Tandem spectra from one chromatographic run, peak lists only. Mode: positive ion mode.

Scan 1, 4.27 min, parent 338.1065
338.1091/100, 216.0683/88, 258.2418/77, 230.0985/68, 279.1961/67, 219.0973/57, 279.2341/56, 290.9408/56, 207.0477/53, 251.2397/53, 259.1243/52, 284.0749/51, 298.1872/43, 263.8302/31, 313.1445/27, 278.1954/20

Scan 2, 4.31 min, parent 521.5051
498.4915/100, 339.9338/87, 498.9926/74, 507.4832/69, 498.5322/67, 362.9942/64, 378.9555/58, 486.1687/58, 264.9450/57, 433.9290/57, 509.9999/56, 307.1542/55, 212.9383/52, 469.2721/52, 241.0755/51, 451.4952/51, 320.9203/49, 498.1239/49

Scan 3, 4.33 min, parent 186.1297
163.1149/100, 181.1345/60, 89.0411/51, 143.9969/50, 162.0075/44, 85.0758/43, 164.1083/37, 121.1054/36, 145.1059/36, 84.9603/34, 163.1572/33, 181.0141/32, 163.0075/30, 146.1001/24, 140.1078/22

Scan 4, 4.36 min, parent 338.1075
338.1122/100, 196.9732/50, 169.0446/43, 151.0918/36, 332.2254/31, 319.2101/28, 335.0067/28, 306.2356/27, 277.2016/24, 277.9004/24, 295.1365/22, 285.0608/21, 299.0013/21, 203.0597/19, 311.1882/19, 176.1583/18, 277.0262/17, 332.1964/13

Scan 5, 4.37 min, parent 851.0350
807.9915/100, 809.0175/19, 563.9713/18, 319.9302/18, 151.0137/18, 463.1093/18, 472.5167/17, 359.9635/17, 675.9451/17, 261.9672/17, 451.9537/17, 606.3927/16, 705.1667/16, 322.9251/16, 346.0146/16, 593.3349/16, 635.9497/15, 479.9869/15

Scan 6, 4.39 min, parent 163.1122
107.0481/100, 163.1132/66, 139.9776/31, 156.8462/31, 97.9889/30, 126.0931/29, 119.0469/26, 135.0830/25

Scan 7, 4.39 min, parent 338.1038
97.0271/100, 173.1318/82, 215.2070/74, 305.1684/74, 95.0459/71, 320.3011/71, 191.0259/69, 140.9916/68, 235.0916/68, 279.1875/68, 280.0551/66, 251.2427/64, 331.2115/64, 277.2147/61, 307.3252/61, 333.8940/58, 301.0913/52, 297.0314/51

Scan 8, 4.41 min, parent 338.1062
338.1029/100, 213.9870/63, 253.9599/61, 193.0424/59, 106.8569/58, 177.1120/53, 295.8986/51, 258.1108/46, 278.1555/45, 105.0665/43, 218.0510/41, 297.2063/40, 152.1002/39, 260.9290/38, 133.0828/37, 213.2055/33, 236.0558/33, 255.0826/32

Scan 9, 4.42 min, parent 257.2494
181.1561/100, 85.1046/97, 165.0852/95, 121.0967/94, 172.9776/88, 217.0249/86, 119.0817/85, 142.9933/83, 212.9908/77, 93.0641/76, 128.9982/74, 205.0391/68, 195.1501/61, 219.7658/56, 105.0726/50, 147.9755/45

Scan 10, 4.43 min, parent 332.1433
149.0594/100, 83.0854/31, 90.0041/29, 283.0840/28, 150.0627/25, 84.9549/23, 229.0594/23, 267.0787/22, 323.0859/22, 291.9181/21, 297.1138/20, 209.9382/19, 311.1812/19, 105.0380/18, 263.7495/18, 290.0734/16, 295.1878/15, 296.0183/15

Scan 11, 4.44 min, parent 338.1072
133.0828/100, 125.0374/92, 231.0493/88, 304.7450/88, 151.0969/84, 319.2882/84, 136.1225/80, 321.1664/78, 336.1720/78, 332.2218/76, 331.2117/63, 275.0347/59, 305.1790/37, 310.9078/20

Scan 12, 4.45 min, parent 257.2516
257.2477/100, 213.0804/95, 240.2336/91, 140.9962/86, 193.0450/86, 143.1405/77, 121.9622/66, 241.2453/57, 76.0752/45, 222.9567/41

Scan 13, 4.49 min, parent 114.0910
114.0928/100, 91.5400/17, 95.7682/12

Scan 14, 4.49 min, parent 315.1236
149.0599/100, 107.0892/41, 150.0648/41, 313.2042/34, 80.9324/33, 292.9651/27, 133.9832/26, 184.0005/24, 298.2386/23, 251.0569/23, 278.9982/23, 249.1580/22, 253.0673/21, 275.1599/21, 299.1938/20, 296.1824/19, 233.2785/9, 291.0627/9

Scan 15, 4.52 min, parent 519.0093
498.4766/100, 507.5015/70, 288.0220/45, 235.9765/43, 198.9899/39, 337.2153/38, 174.0093/37, 389.2098/37, 245.1175/35, 476.0147/35, 425.2772/35, 261.1121/34, 444.9977/34, 508.5024/34, 386.4577/32, 346.9324/31, 501.2842/30, 339.2224/29

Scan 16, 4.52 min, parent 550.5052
386.9776/100, 531.5088/100, 261.0887/91, 95.0111/83, 375.9861/79, 519.0187/79, 526.2764/79, 115.9571/78, 289.0654/75, 337.1021/74, 133.9810/72, 424.4677/72, 462.6775/70, 526.9806/68, 175.9869/67, 269.1261/67, 327.1255/66, 519.4989/66

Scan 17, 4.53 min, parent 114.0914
114.0907/100, 103.8435/13

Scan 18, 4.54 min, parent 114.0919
114.0916/100, 106.8488/8

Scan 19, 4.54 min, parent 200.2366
200.2327/100, 139.0676/47, 165.1244/38, 188.0786/37, 117.9629/25, 197.0124/25, 127.1379/23, 129.9461/22, 115.9550/17, 176.8900/11, 99.0407/10

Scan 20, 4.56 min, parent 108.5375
98.5118/100, 96.5089/21, 100.5259/20, 97.5127/17, 97.8120/10, 86.3938/4, 96.0097/4

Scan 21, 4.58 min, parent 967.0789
922.0045/100, 923.0124/65, 373.1123/36, 651.0923/35, 924.0206/28, 487.1211/25, 610.0404/24, 339.9477/24, 648.8574/23, 516.8382/22, 668.1700/22, 922.9704/22, 751.0447/21, 635.1122/21, 827.0139/20, 608.7792/20, 453.9534/20, 319.9280/19

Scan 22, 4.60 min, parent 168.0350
107.0490/100, 162.0074/87, 108.0521/33, 151.1000/33, 147.0387/31, 152.1124/31, 151.0063/29, 143.9906/29, 150.0819/28, 149.9869/27, 84.9631/26, 121.0640/25, 125.9816/25, 82.0269/24, 149.0535/22, 108.9300/14, 149.0268/9, 107.1263/7

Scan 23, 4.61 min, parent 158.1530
158.1552/100, 102.0935/8, 140.0725/8, 141.0010/7, 109.9802/6, 126.0418/4

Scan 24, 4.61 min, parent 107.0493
107.0506/100, 84.5028/20, 89.0635/17

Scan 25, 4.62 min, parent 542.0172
507.5043/100, 498.4794/72, 451.4921/53, 95.0090/49, 321.0735/36, 334.9554/29, 499.0022/28, 341.9294/27, 432.4934/26, 247.9555/25, 396.0275/24, 516.5122/24, 205.0017/24, 317.0328/23, 508.0171/23, 299.0973/22, 326.9849/22, 510.0072/22

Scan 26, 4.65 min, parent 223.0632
223.0632/100, 207.0314/38, 209.0107/14, 191.0016/13, 162.9680/11, 210.0123/11, 208.0354/8, 178.0658/6, 211.0012/6, 137.0029/6, 199.9951/6, 183.1415/6, 203.0825/6, 122.9082/6, 177.1306/6, 192.0055/6, 91.0577/5, 191.0975/5

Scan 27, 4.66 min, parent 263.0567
263.0569/100, 225.0443/67, 223.0640/60, 209.0118/43, 257.0900/26, 243.0616/25, 143.9958/22, 207.1708/19, 224.0716/19, 227.0272/19, 240.0154/19, 226.0398/18, 231.0283/18, 247.1260/18, 257.0486/18, 88.0311/17, 221.9520/16, 207.0535/16

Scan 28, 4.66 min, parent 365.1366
365.1336/100, 305.1964/44, 339.2170/40, 95.0440/37, 305.1374/34, 319.2422/34, 348.3206/34, 325.1152/33, 315.0859/32, 211.1671/31, 289.0891/30, 243.1049/28, 344.2090/28, 309.0250/26, 325.0237/26, 261.0544/22, 155.1828/20, 363.2184/20

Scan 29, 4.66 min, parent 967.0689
922.0152/100, 923.0277/37, 677.9688/24, 400.1649/24, 267.0886/20, 342.0217/20, 227.1230/20, 498.4886/19, 616.9731/19, 256.9657/19, 198.8750/18, 274.1421/17, 922.1006/17, 229.9117/17, 456.9273/17, 545.9646/17, 266.9424/16, 912.4576/16

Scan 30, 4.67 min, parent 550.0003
115.9621/100, 488.5261/82, 519.0098/79, 247.9861/70, 427.9585/66, 194.1157/63, 475.8197/58, 531.5126/57, 538.5114/56, 526.9836/55, 538.4631/55, 225.0725/50, 365.1344/49, 454.9281/49, 321.9330/48, 451.4833/47, 519.5307/46, 537.0156/46

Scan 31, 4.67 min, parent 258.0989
225.0472/100, 85.1015/63, 223.0634/62, 76.0788/57, 217.0338/56, 81.9352/51, 241.1068/44, 99.9885/41, 207.0392/41, 226.0444/39, 240.2253/37, 224.0649/36, 209.0434/35, 113.0620/34, 174.9547/34, 117.0858/33, 216.0567/27, 177.9729/19

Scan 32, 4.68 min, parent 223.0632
223.0640/100, 207.0405/31, 191.0008/26, 209.9971/25, 195.0112/19, 204.0637/19, 209.0112/18, 192.0108/17, 177.0141/17, 177.1225/15, 199.9781/15, 199.0207/14, 179.0006/14, 159.0071/13, 221.1588/13, 163.0253/11, 208.0303/10, 137.9631/9

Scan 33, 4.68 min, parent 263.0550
227.0210/100, 245.1298/91, 144.9610/82, 263.0574/82, 198.1439/81, 109.1002/79, 218.0451/79, 177.0934/69, 247.1508/48, 223.0579/43, 237.0861/40, 222.0851/25

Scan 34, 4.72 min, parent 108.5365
96.0085/100, 86.0061/67, 87.0034/61, 98.0145/47

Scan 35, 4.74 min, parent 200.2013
187.1227/100, 183.1441/73, 127.0370/60, 155.9761/55, 176.0290/55, 167.1039/52, 188.0075/50, 183.1010/48

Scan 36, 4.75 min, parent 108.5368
96.0116/100, 98.0170/99, 87.0047/95, 98.9042/51

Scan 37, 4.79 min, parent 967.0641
922.0043/100, 923.0240/67, 319.9373/47, 418.3531/42, 321.1418/41, 608.3675/38, 472.9276/38, 250.8997/37, 489.8893/33, 490.0037/33, 798.8742/33, 915.0358/32, 289.0858/32, 796.9145/29, 275.8630/28, 554.9164/28, 655.3858/28, 922.1030/28

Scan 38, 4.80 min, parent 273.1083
273.1100/100, 113.1337/24, 214.0683/22, 245.0208/21, 230.9917/19, 174.9913/19, 168.9927/17, 180.0686/13, 153.0602/11

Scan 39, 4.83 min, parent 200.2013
200.2026/100, 102.0925/53, 194.9861/50, 159.9409/43, 176.9585/38, 182.1634/38, 158.9585/37, 137.0982/36, 97.0995/35

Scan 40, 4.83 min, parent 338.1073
303.7289/100, 203.1078/99, 175.0360/96, 183.1117/93, 317.1851/78, 227.0749/67, 287.8835/61, 296.2816/61, 251.0663/60, 267.0558/60, 296.9081/56, 336.1937/54, 157.0429/53, 319.2845/50, 279.0613/40, 161.1171/39, 271.8788/39, 233.1449/12

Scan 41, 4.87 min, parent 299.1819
299.1811/100, 239.2348/26, 234.7291/23, 239.0892/23, 297.2342/22, 153.1341/22, 275.2584/21, 183.1387/21, 281.2208/21, 109.1023/20, 203.1051/19, 240.2371/19, 257.2621/18, 170.1137/17, 269.9420/17, 176.9798/15, 265.1298/15, 227.1679/15

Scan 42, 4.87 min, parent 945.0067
626.3304/100, 566.9498/93, 683.1804/92, 893.4858/85, 659.1158/84, 672.2972/84, 473.1737/82, 661.3275/82, 82.9767/80, 493.8480/79, 682.6765/74, 680.1442/72, 677.9582/70, 660.0450/67, 857.7526/64, 523.7756/59, 736.8391/59, 793.8305/59

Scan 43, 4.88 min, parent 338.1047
223.9733/100, 338.1047/97, 321.1914/91, 200.8590/90, 336.3652/90, 318.9402/88, 320.0773/83, 331.2008/83, 169.1092/80, 243.0646/76, 320.2978/75, 335.0431/71, 291.0120/70, 303.1543/70, 319.2811/70, 317.9115/68, 303.0574/66, 320.0026/66

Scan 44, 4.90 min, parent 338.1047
315.1210/100, 99.1177/97, 336.0516/97, 331.2079/94, 177.0590/92, 327.1288/91, 329.2067/91, 298.8706/89, 131.1087/84, 283.0002/84, 319.8922/81, 213.2257/80, 247.1101/80, 223.9494/75, 221.0672/72, 261.0541/67, 279.0215/67, 338.1053/67

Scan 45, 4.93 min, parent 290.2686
290.2708/100, 242.2547/39, 122.0885/21, 261.7197/21, 270.0858/19, 119.8640/19, 239.1109/17, 196.0732/16, 116.0038/15, 161.1123/14, 235.0919/14, 257.0072/13, 274.1257/13, 275.2514/13, 266.9100/12, 88.0796/12, 166.8678/12, 158.9672/12

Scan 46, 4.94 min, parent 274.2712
256.2525/100, 89.0637/88, 255.2162/72, 161.1299/69, 259.0573/61, 107.0736/49, 250.9375/49, 221.1118/16

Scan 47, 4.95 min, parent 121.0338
98.0264/100, 88.0237/83, 84.9623/70, 100.0303/69, 97.0379/67, 88.0088/63, 97.0225/58, 97.0296/36

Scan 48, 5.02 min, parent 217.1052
217.1041/100, 117.0664/45, 153.0948/41, 175.1098/40, 179.0672/40, 133.9281/34, 105.0298/34, 121.0639/31, 182.1715/31, 176.0317/27, 87.0398/12

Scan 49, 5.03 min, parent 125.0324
90.0230/100

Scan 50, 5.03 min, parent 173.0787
173.0761/100, 155.1085/45, 114.0852/44, 109.0961/40, 147.0412/38, 109.9553/30, 158.0661/30, 131.9296/30, 115.9549/24, 133.9210/24

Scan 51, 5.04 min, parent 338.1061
338.1082/100, 325.6566/79, 262.0509/63, 316.9482/62, 294.1096/58, 329.2106/56, 319.2825/51, 242.0770/50, 302.0754/48, 303.1890/41, 303.7153/34, 304.2907/30, 331.2118/28, 297.1756/26

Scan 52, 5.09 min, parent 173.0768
173.0786/100, 124.0744/37, 148.9782/37, 118.9709/27

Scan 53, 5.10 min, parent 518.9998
507.4849/100, 498.4955/40, 247.0851/36, 256.9719/33, 349.9824/32, 516.4808/32, 297.2644/31, 336.9705/31, 245.2169/30, 203.1248/30, 285.8801/29, 228.9178/28, 316.9727/28, 219.1325/26, 412.9705/24, 395.8853/24, 427.1277/24, 335.0465/22

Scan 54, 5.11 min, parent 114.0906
114.0911/100, 114.1142/15, 114.0575/12, 112.8591/8, 113.0661/7, 114.1318/3

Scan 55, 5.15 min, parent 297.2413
125.0329/100, 167.1450/89, 241.0047/89, 257.2351/89, 278.1422/89, 228.8697/86, 111.1110/84, 278.2085/83, 257.2531/71, 273.0633/70, 279.2074/70, 227.2067/63, 207.0762/59, 221.1558/54, 257.2418/54, 280.1349/41, 282.1982/30, 143.9575/17

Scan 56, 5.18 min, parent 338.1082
203.0709/100, 338.1107/100, 320.1873/80, 195.0971/64, 173.1684/60, 278.9848/60, 325.8752/57, 295.2217/53, 336.0916/50, 336.1572/39, 216.2026/36, 320.2904/32, 195.1943/20, 224.1279/18

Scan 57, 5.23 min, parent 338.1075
126.1354/100, 338.1032/95, 233.0627/77, 315.1736/77, 275.9482/75, 234.9329/67, 274.0757/65, 296.1239/52, 320.2688/52, 198.8830/43, 319.1421/42

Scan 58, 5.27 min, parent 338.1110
338.1097/100, 207.0589/77, 218.0097/68, 163.1089/62, 275.0640/58, 311.1808/58, 320.2618/57, 263.1555/51, 319.8777/51, 293.1247/50, 295.0611/50, 183.0255/49, 252.9279/49, 251.1260/48, 294.0307/48, 336.2445/42, 332.3265/41, 298.1045/40

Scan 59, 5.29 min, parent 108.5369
87.0044/100, 98.0183/88, 95.0303/50, 89.0954/14

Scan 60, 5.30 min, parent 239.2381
81.0726/100, 207.0789/98, 199.0878/86, 213.1646/83, 95.0865/80, 221.1852/78, 220.0986/77, 192.1126/71, 203.9527/71, 195.0332/60, 181.0809/49, 233.1144/23, 196.9758/18

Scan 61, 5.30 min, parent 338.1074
338.1046/100, 319.2828/54, 214.7843/50, 281.2737/45, 293.1247/44, 168.8996/41, 215.0699/38, 291.1507/35, 319.1848/35, 151.1117/35, 164.9164/33, 304.2313/30, 189.0555/29, 198.9952/28, 149.0946/26, 250.8709/26, 320.3009/19, 220.0013/11

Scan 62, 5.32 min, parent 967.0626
922.0013/100, 431.8732/43, 856.8782/43, 790.0030/42, 943.9965/42, 300.1466/40, 921.6360/39, 923.0388/39, 682.0834/37, 618.4738/36, 677.9829/35, 375.1340/34, 272.0588/34, 424.9526/34, 440.9010/31, 762.9994/31, 921.4006/31, 962.9512/31

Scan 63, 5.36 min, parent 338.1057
338.1099/100, 141.0883/71, 235.9395/68, 284.1147/67, 298.0495/67, 215.0028/64, 150.9475/58, 193.0844/58, 329.2172/57, 161.0034/56, 251.1039/54, 281.1237/52, 294.8289/52, 289.2610/50, 295.9837/42, 317.0256/40, 295.9597/33

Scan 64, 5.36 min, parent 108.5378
96.0076/100, 106.0160/83, 99.8612/64

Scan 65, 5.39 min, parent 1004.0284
943.9824/100, 538.6337/49, 252.1323/46, 822.4241/43, 378.8711/38, 335.8697/35, 487.7400/35, 753.1982/33, 207.0593/31, 785.7415/31, 944.1028/31, 949.3625/29, 503.9583/28, 944.9899/28, 351.0024/28, 889.7288/28, 82.9514/27, 697.1818/27

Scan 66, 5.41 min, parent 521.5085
498.4832/100, 386.4615/23, 308.8397/22, 336.1465/22, 507.9977/22, 95.0130/19, 439.0962/19, 507.4804/19, 518.9824/19, 460.0344/17, 345.8113/16, 457.1269/15, 442.4977/15, 275.0248/14, 370.9842/12, 496.9319/12, 497.7609/12, 303.1301/11

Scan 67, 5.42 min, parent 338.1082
336.3105/100, 295.2117/98, 321.2092/97, 218.0423/87, 216.9224/84, 105.0380/77, 194.9807/77, 138.9128/76, 297.2715/74, 297.1652/73, 247.1134/69, 301.0605/69, 219.1297/66, 278.9951/63, 289.9448/60, 235.9306/55, 331.2009/55, 270.8311/52

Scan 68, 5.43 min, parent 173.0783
132.0068/100, 93.0680/80, 131.9295/63

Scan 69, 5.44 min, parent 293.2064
293.2085/100, 239.0953/46, 185.0942/45, 155.0737/44, 98.0204/42, 253.0578/42, 244.9680/41, 271.9673/40, 175.1386/38, 234.9301/36, 277.1783/32, 152.0855/32, 245.0365/32, 242.0830/28, 160.0692/28, 188.0838/24, 291.1408/21, 239.2367/15

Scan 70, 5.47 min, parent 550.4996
519.0121/100, 540.4983/69, 481.4861/65, 115.9560/58, 434.9445/57, 483.5734/56, 461.4892/55, 532.0103/54, 133.9717/53, 350.6633/51, 531.5108/51, 527.9739/50, 81.8974/47, 229.9205/47, 431.5020/47, 483.0533/47, 466.9716/46, 490.8484/46

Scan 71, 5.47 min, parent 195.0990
167.0701/100, 183.0956/56, 179.0857/54, 195.0982/54, 137.0610/53, 95.0489/51, 127.0302/48, 82.0197/46, 138.0682/45, 140.9987/45, 178.0152/40, 183.0499/40, 135.0461/36

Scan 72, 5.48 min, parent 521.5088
498.4957/100, 507.5031/90, 260.0947/45, 95.0149/44, 150.9683/42, 217.0805/40, 395.4820/40, 507.4089/40, 451.4956/39, 507.9913/38, 228.0855/37, 200.1215/37, 441.4903/37, 483.2850/36, 509.4977/36, 499.0344/35, 412.0541/33, 516.5080/33

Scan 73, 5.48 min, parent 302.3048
269.9843/100, 261.1184/97, 101.0627/94, 181.1212/89, 292.0199/89, 235.0825/80, 113.0598/71, 82.9477/67, 234.0838/62, 217.0365/53, 284.3094/52, 219.9131/45, 295.3448/32, 197.8278/27

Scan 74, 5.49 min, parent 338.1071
254.9397/100, 332.8706/99, 299.1010/96, 278.2318/93, 95.0866/82, 240.8474/76, 280.1549/74, 151.0918/71, 261.1120/69, 295.9738/69, 321.2625/69, 319.2774/60, 249.9557/56, 297.1377/56, 309.9095/56, 334.9229/41, 155.9488/34, 295.1672/24

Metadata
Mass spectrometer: maXis
Method: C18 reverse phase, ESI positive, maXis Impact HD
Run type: blank
Title: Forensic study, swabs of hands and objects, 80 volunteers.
